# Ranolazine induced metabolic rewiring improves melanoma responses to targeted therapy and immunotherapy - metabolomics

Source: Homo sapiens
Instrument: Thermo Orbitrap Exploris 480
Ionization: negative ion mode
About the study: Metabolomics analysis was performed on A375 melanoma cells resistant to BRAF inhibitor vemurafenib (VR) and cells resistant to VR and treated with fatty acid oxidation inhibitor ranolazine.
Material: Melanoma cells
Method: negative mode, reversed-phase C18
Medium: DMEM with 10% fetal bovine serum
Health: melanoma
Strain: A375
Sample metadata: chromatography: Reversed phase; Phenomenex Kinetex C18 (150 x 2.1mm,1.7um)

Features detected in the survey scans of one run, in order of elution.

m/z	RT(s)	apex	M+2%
676.964	48	1.3e5	-
719.925	48	1.0e5	-
600.913	48	9.9e4	-
157.012	48	8.1e4	-
347.020	48	7.2e4	-
559.940	48	7.2e4	-
518.967	48	5.8e5	-
584.939	48	5.3e5	-
598.955	48	4.9e5	-
666.942	48	4.6e5	-
464.959	48	4.4e5	-
576.952	48	3.9e5	-
638.947	48	2.3e5	-
786.922	48	2.1e5	-
772.906	48	1.8e5	-
788.938	48	1.7e5	-
558.961	48	1.6e5	-
734.930	48	1.6e5	-
614.928	48	1.5e5	-
531.957	48	1.5e5	-
165.028	48	1.4e5	-
551.954	48	1.3e5	-
543.938	48	1.1e5	-
662.908	48	1.0e5	-
414.961	48	9.7e4	-
71.014	48	8.5e4	-
557.953	48	7.3e4	-
692.919	48	7.2e4	-
532.983	48	7.1e5	-
516.952	48	3.6e5	-
227.402	48	2.6e5	-
586.955	48	2.3e5	-
412.946	48	2.3e5	-
548.957	48	2.2e5	-
726.932	48	1.4e5	-
678.923	48	1.3e5	-
682.916	48	1.3e5	-
637.922	48	1.3e5	-
611.943	48	1.2e5	-
599.934	48	9.5e4	-
454.930	48	9.4e4	-
604.936	48	9.4e4	-
524.949	48	7.6e4	-
644.928	48	6.3e4	-
570.924	49	1.8e5	-
706.935	49	1.5e5	-
722.909	49	9.6e4	-
648.893	49	9.4e4	-
116.072	49	5.8e4	-
556.944	49	1.8e5	-
466.954	49	1.7e5	-
247.985	49	1.4e5	-
812.899	49	1.2e5	-
730.895	49	8.7e4	-
596.920	49	8.3e4	-
519.971	49	7.0e4	-
104.954	49	6.4e4	-
810.883	49	6.0e4	-
320.971	49	6.0e4	-
746.870	49	5.4e4	-
382.956	49	4.0e5	-
262.955	49	2.4e5	-
652.927	49	2.1e5	-
368.940	49	1.0e5	-
225.062	49	9.8e4	-
744.912	49	9.8e4	-
200.955	49	9.1e4	-
398.930	49	7.8e4	-
612.923	49	7.0e4	-
264.971	49	5.6e4	-
798.882	49	5.4e4	-
450.980	50	7.0e5	-
502.936	50	3.5e5	-
504.952	50	2.7e5	-
234.981	50	2.0e5	-
608.900	50	1.6e5	-
622.916	50	1.5e5	-
540.913	50	1.2e5	-
577.931	50	7.8e4	-
894.902	50	6.9e4	-
558.902	50	6.5e4	-
426.935	50	5.2e4	-
422.949	50	2.1e5	-
450.944	50	1.1e5	-
302.969	50	1.0e5	-
386.943	50	9.0e4	-
560.894	50	5.4e4	-
690.903	50	1.6e5	-
450.923	50	9.7e4	-
714.865	50	8.0e4	-
640.905	50	7.6e4	-
572.918	50	6.7e4	-
521.924	50	6.1e4	-
368.977	50	7.2e5	-
344.958	50	2.4e5	-
624.932	50	1.9e5	-
534.941	50	1.6e5	-
384.951	50	1.3e5	-
452.938	50	1.2e5	-
610.916	50	1.1e5	-
580.905	50	8.1e4	-
632.862	50	8.1e4	-
758.891	50	7.6e4	-
586.898	50	7.0e4	-
504.894	50	5.6e4	-
426.022	50	5.4e4	-
436.964	51	5.0e5	-
354.961	51	4.9e5	-
434.949	51	3.5e5	-
152.978	51	1.7e5	-
330.943	51	1.5e5	-
248.940	51	1.4e5	-
370.935	51	1.2e5	-
520.926	51	1.0e5	-
372.927	51	7.8e4	-
668.901	51	6.0e4	-
352.945	51	3.8e5	-
518.910	51	1.1e5	-
676.888	51	1.0e5	-
542.929	51	1.8e5	-
532.926	51	9.4e4	-
71.014	51	8.8e4	-
700.849	51	6.7e4	-
604.866	51	5.9e4	-
248.054	51	5.5e4	-
162.893	51	5.3e4	-
320.071	51	5.3e4	-
526.897	51	1.4e5	-
262.070	51	6.8e4	-
438.923	51	6.2e4	-
252.083	52	1.3e5	-
170.080	52	1.2e5	-
646.877	52	8.6e4	-
131.091	52	6.5e4	-
128.981	52	6.2e4	-
287.977	52	6.0e4	-
518.931	52	6.0e4	-
318.055	52	5.7e4	-
408.912	52	5.4e4	-
238.067	52	5.4e4	-
78.919	52	6.1e4	-
213.094	52	5.6e4	-
420.933	53	2.9e5	-
474.941	53	1.6e5	-
528.913	53	1.0e5	-
566.890	53	8.7e4	-
310.935	53	3.0e5	-
460.926	53	1.7e5	-
182.989	53	1.6e5	-
94.981	53	1.5e5	-
476.899	53	8.2e4	-
294.904	53	8.2e4	-
416.899	53	8.2e4	-
354.904	53	7.5e4	-
550.858	53	7.1e4	-
522.864	53	6.1e4	-
172.958	53	6.0e4	-
344.932	53	5.7e4	-
542.871	53	5.3e4	-
392.938	53	1.8e5	-
458.910	53	1.1e5	-
446.910	53	1.1e5	-
436.907	53	1.0e5	-
368.919	53	9.4e4	-
304.940	53	8.7e4	-
408.933	53	7.9e4	-
512.882	53	6.7e4	-
272.958	53	5.4e5	-
270.942	53	4.1e5	-
300.953	53	3.2e5	-
162.960	53	3.1e5	-
338.930	53	3.0e5	-
218.950	53	2.6e5	-
340.945	53	2.1e5	-
256.927	53	1.9e5	-
488.920	53	1.6e5	-
406.917	53	1.4e5	-
296.919	53	1.3e5	-
302.948	53	1.3e5	-
594.885	53	1.0e5	-
324.914	53	9.2e4	-
490.936	53	9.2e4	-
288.932	53	8.5e4	-
362.891	53	8.5e4	-
556.908	53	8.1e4	-
498.902	53	7.5e4	-
230.948	53	6.3e4	-
290.924	53	5.9e4	-
612.797	53	5.3e4	-
190.955	54	4.4e5	-
378.922	54	1.9e5	-
444.894	54	1.1e5	-
244.963	54	1.0e5	-
484.887	54	6.4e4	-
228.932	54	2.2e5	-
564.874	54	1.0e5	-
222.937	54	7.9e4	-
326.909	54	6.4e4	-
588.835	54	5.9e4	-
316.927	54	5.4e4	-
122.968	54	5.4e4	-
144.975	54	5.4e4	-
590.851	54	5.9e4	-
134.047	54	7.2e4	-
376.907	55	1.6e5	-
258.942	55	1.6e5	-
188.939	55	1.5e5	-
220.945	55	1.3e5	-
482.871	55	7.5e4	-
400.868	55	7.4e4	-
206.929	55	7.1e4	-
204.913	55	5.8e4	-
96.970	55	5.9e5	-
227.401	55	1.3e5	-
334.896	55	7.3e4	-
164.978	55	8.6e4	-
100.986	56	2.1e5	-
116.929	56	7.2e5	-
194.906	56	1.6e5	-
180.926	56	5.6e4	-
84.991	57	6.9e5	-
130.087	57	3.9e5	-
227.398	57	1.1e5	-
364.907	57	5.2e4	-
190.955	57	4.1e5	-
474.905	57	6.0e4	-
135.045	58	5.4e4	-
89.024	59	5.8e5	-
116.929	60	6.3e5	-
166.994	60	4.5e5	-
141.013	61	7.9e4	-
313.079	61	6.3e4	-
84.991	61	4.8e5	-
121.030	62	2.2e5	-
96.970	62	4.7e5	-
116.929	63	6.1e5	-
283.029	63	5.5e4	-
286.937	63	6.8e4	-
125.036	63	5.8e4	-
96.970	63	4.6e5	-
227.400	63	9.2e4	-
87.020	63	6.5e4	-
91.030	63	5.5e4	-
116.929	64	6.8e5	-
187.010	64	1.2e5	-
317.977	64	8.2e4	-
316.979	64	7.4e4	-
99.009	66	7.0e4	-
68.014	66	3.5e5	-
136.052	66	6.7e4	-
87.009	67	2.0e5	-
65.015	67	8.2e4	-
227.401	68	7.8e4	-
84.991	68	2.9e5	-
95.025	68	1.2e5	-
303.961	68	7.1e4	-
84.991	69	3.3e5	-
111.020	69	5.7e4	-
121.030	69	2.3e5	-
227.398	69	6.4e4	-
97.041	70	2.0e5	-
246.075	70	1.0e5	-
217.003	70	2.0e5	-
109.041	70	1.5e5	-
84.991	71	3.1e5	-
115.051	71	3.0e5	-
68.014	71	3.0e5	-
142.020	72	2.5e5	-
74.025	72	3.0e5	-
98.025	72	2.9e5	-
92.025	72	9.4e4	-
72.009	72	1.4e5	-
87.045	73	1.1e5	-
96.009	73	5.3e4	-
121.030	73	2.2e5	-
84.991	74	2.8e5	-
116.929	74	6.6e5	-
76.988	75	6.1e4	-
116.929	75	7.1e5	-
121.030	76	2.2e5	-
75.009	76	4.6e5	-
84.991	76	2.6e5	-
194.906	77	1.8e5	-
86.025	77	2.3e5	-
121.030	77	2.3e5	-
117.019	77	1.0e5	-
116.035	77	8.5e4	-
115.051	77	3.0e5	-
85.004	78	1.3e5	-
102.020	78	5.4e4	-
84.009	78	7.2e4	-
91.004	78	6.0e4	-
68.014	79	3.3e5	-
194.906	79	2.0e5	-
89.024	79	5.1e5	-
113.036	79	1.5e5	-
232.059	79	1.2e5	-
227.399	79	5.8e4	-
84.991	80	2.4e5	-
235.974	80	4.3e5	-
145.963	80	1.7e5	-
115.051	80	2.9e5	-
99.020	80	1.4e5	-
165.075	80	9.0e4	-
121.030	81	2.2e5	-
96.960	81	8.3e4	-
96.970	81	3.4e5	-
68.014	81	2.9e5	-
74.025	82	3.1e5	-
194.906	82	2.1e5	-
84.991	83	2.1e5	-
194.906	83	2.2e5	-
115.051	84	2.9e5	-
171.103	84	1.6e5	-
121.030	84	2.3e5	-
89.024	85	5.0e5	-
171.103	87	1.6e5	-
157.087	87	1.5e5	-
115.040	87	2.1e5	-
89.024	87	5.4e5	-
194.906	87	2.4e5	-
99.006	88	2.2e5	-
68.014	88	2.8e5	-
84.991	89	1.9e5	-
72.009	89	1.5e5	-
87.045	89	1.2e5	-
69.009	89	1.2e5	-
202.987	90	1.2e5	-
238.969	90	5.6e4	-
187.098	90	9.2e4	-
89.024	91	5.2e5	-
236.971	91	3.3e5	-
121.030	91	2.3e5	-
235.974	91	5.8e5	4
101.024	92	3.1e5	-
220.960	92	1.9e5	-
115.076	92	1.3e5	-
222.956	92	7.8e4	-
115.051	92	2.9e5	-
221.958	92	1.8e5	-
113.024	92	8.7e4	-
302.963	92	6.6e4	-
177.968	93	2.0e5	-
174.955	93	1.5e5	-
68.014	93	2.9e5	-
121.030	94	2.2e5	-
99.006	94	1.7e5	-
128.035	95	8.3e4	-
127.040	95	7.4e4	-
176.970	95	7.1e4	-
74.025	95	3.0e5	-
194.906	95	2.0e5	-
173.046	96	6.8e4	-
115.051	96	2.8e5	-
121.030	96	2.4e5	-
99.006	97	1.6e5	-
68.014	97	2.9e5	-
74.025	97	3.0e5	-
109.041	97	1.2e5	-
89.024	98	5.0e5	-
75.009	98	4.2e5	-
194.906	98	2.1e5	-
72.993	98	1.0e5	-
145.963	99	1.4e5	-
134.895	99	6.3e4	-
89.024	100	4.9e5	-
121.030	100	2.1e5	-
127.040	100	8.7e4	-
103.004	101	8.0e4	-
101.024	102	3.0e5	-
75.009	102	3.9e5	-
171.103	102	1.7e5	-
121.030	103	2.4e5	-
98.025	103	2.7e5	-
115.051	103	2.6e5	-
157.051	104	1.4e5	-
169.051	104	5.9e4	-
187.010	104	1.7e5	-
127.076	104	8.0e4	-
89.024	104	5.5e5	-
74.025	104	2.9e5	-
213.077	104	2.2e5	-
171.066	104	8.9e4	-
235.974	105	4.7e5	-
245.103	105	3.1e5	-
201.026	105	2.4e5	-
167.035	105	7.3e4	-
132.923	105	6.4e4	-
123.045	105	6.2e4	-
183.066	105	5.9e4	-
215.093	105	6.3e5	-
187.098	105	3.5e5	-
95.025	105	1.2e5	-
243.087	105	1.1e5	-
172.994	105	7.6e4	-
202.109	105	5.7e4	-
259.082	105	5.4e4	-
68.014	105	2.7e5	-
227.093	105	1.6e5	-
82.030	105	6.8e4	-
